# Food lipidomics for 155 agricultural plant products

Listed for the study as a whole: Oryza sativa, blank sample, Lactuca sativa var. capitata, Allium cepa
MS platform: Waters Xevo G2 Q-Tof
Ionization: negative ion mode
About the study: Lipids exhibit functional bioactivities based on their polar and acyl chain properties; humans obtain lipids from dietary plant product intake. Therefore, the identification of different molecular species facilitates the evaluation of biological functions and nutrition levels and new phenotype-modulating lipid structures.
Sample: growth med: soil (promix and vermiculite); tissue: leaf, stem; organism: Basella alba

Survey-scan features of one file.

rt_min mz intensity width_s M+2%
6.40 219.847 2.4e2 2 -
6.40 142.884 2.3e2 2 -
6.40 322.717 2.2e2 2 -
6.40 299.199 5.2e2 3 -
6.40 869.604 3.3e2 2 -
6.40 985.733 3.0e2 3 -
6.40 826.633 2.9e2 2 -
6.40 773.669 2.7e2 3 -
6.40 693.446 5.5e2 3 -
6.40 670.446 5.4e2 5 -
6.41 195.811 5.9e2 6 -
6.41 804.576 2.8e2 2 -
6.41 1011.758 2.3e2 2 -
6.41 107.025 2.2e2 4 -
6.41 670.461 3.9e2 2 -
6.41 744.648 2.3e2 2 -
6.42 899.672 6.5e2 3 -
6.42 320.717 3.4e2 2 -
6.42 875.676 2.4e2 4 -
6.42 1085.793 2.6e2 2 -
6.43 904.655 5.3e2 2 -
6.43 1055.786 5.1e2 3 -
6.43 931.673 3.6e2 2 -
6.43 1441.917 3.3e2 3 -
6.43 727.673 2.8e2 1 -
6.43 939.541 2.5e2 2 -
6.43 148.053 2.4e2 3 -
6.43 1103.716 2.1e2 3 -
6.43 730.629 7.4e2 3 -
6.43 134.894 2.6e2 2 -
6.43 693.461 6.1e2 4 -
6.43 897.655 2.2e2 3 -
6.43 768.671 2.1e2 3 -
6.44 886.624 5.3e2 2 -
6.44 1068.764 5.2e2 2 -
6.44 900.676 4.3e2 2 -
6.44 777.688 4.0e2 3 -
6.44 1084.757 2.6e2 2 -
6.44 930.709 2.5e2 2 -
6.45 1073.751 2.4e2 5 -
6.45 840.665 4.4e2 1 -
6.45 731.634 3.5e2 4 -
6.45 572.483 3.1e2 4 -
6.45 776.707 2.2e2 2 -
6.46 888.666 7.7e2 3 -
6.46 692.661 2.3e2 2 -
6.46 937.708 4.7e2 2 -
6.46 1084.783 4.5e2 3 -
6.46 954.702 3.3e2 3 -
6.46 929.677 3.3e2 2 -
6.46 951.522 3.2e2 2 -
6.46 869.598 2.8e2 2 -
6.46 555.480 2.5e2 2 -
6.46 1008.769 4.2e2 2 -
6.47 740.665 7.3e2 5 -
6.47 889.669 6.4e2 6 -
6.47 864.641 4.9e2 3 -
6.47 695.464 3.9e2 2 -
6.48 1117.771 3.7e2 3 -
6.48 890.679 4.6e2 3 -
6.48 101.933 3.9e2 3 -
6.48 884.638 2.8e2 3 -
6.49 888.667 7.0e2 4 -
6.49 134.036 4.4e2 3 -
6.49 322.714 2.6e2 4 -
6.49 696.468 2.6e2 3 -
6.49 874.678 7.0e2 4 -
6.49 868.621 4.0e2 2 -
6.49 942.699 3.9e2 3 -
6.49 941.707 3.2e2 3 -
6.49 320.717 2.3e2 5 -
6.50 123.056 3.6e2 7 -
6.50 957.690 2.6e2 3 -
6.50 1129.729 6.0e2 4 -
6.50 695.470 4.7e2 4 -
6.50 1127.787 3.7e2 4 -
6.51 670.455 5.7e2 4 -
6.51 1115.792 5.5e2 4 -
6.51 691.435 4.6e2 7 -
6.51 937.539 3.1e2 6 -
6.51 929.712 3.6e2 3 -
6.52 938.543 3.4e2 5 -
6.53 887.690 6.4e2 4 -
6.53 1441.914 4.2e2 4 -
6.53 322.712 3.4e2 3 -
6.53 925.703 7.0e2 3 -
6.53 1095.778 5.5e2 3 -
6.53 891.673 2.9e2 3 -
6.53 1099.766 2.7e2 3 -
6.53 148.053 2.1e2 4 -
6.55 299.205 5.5e2 4 -
6.55 697.481 2.6e2 4 -
6.55 952.729 2.2e2 3 -
6.56 765.615 3.0e2 3 -
6.56 927.719 3.7e2 5 -
6.56 857.688 2.2e2 3 -
6.56 965.654 3.1e2 2 -
6.57 195.812 6.5e2 3 -
6.57 197.809 6.1e2 2 -
6.57 1132.705 5.1e2 3 -
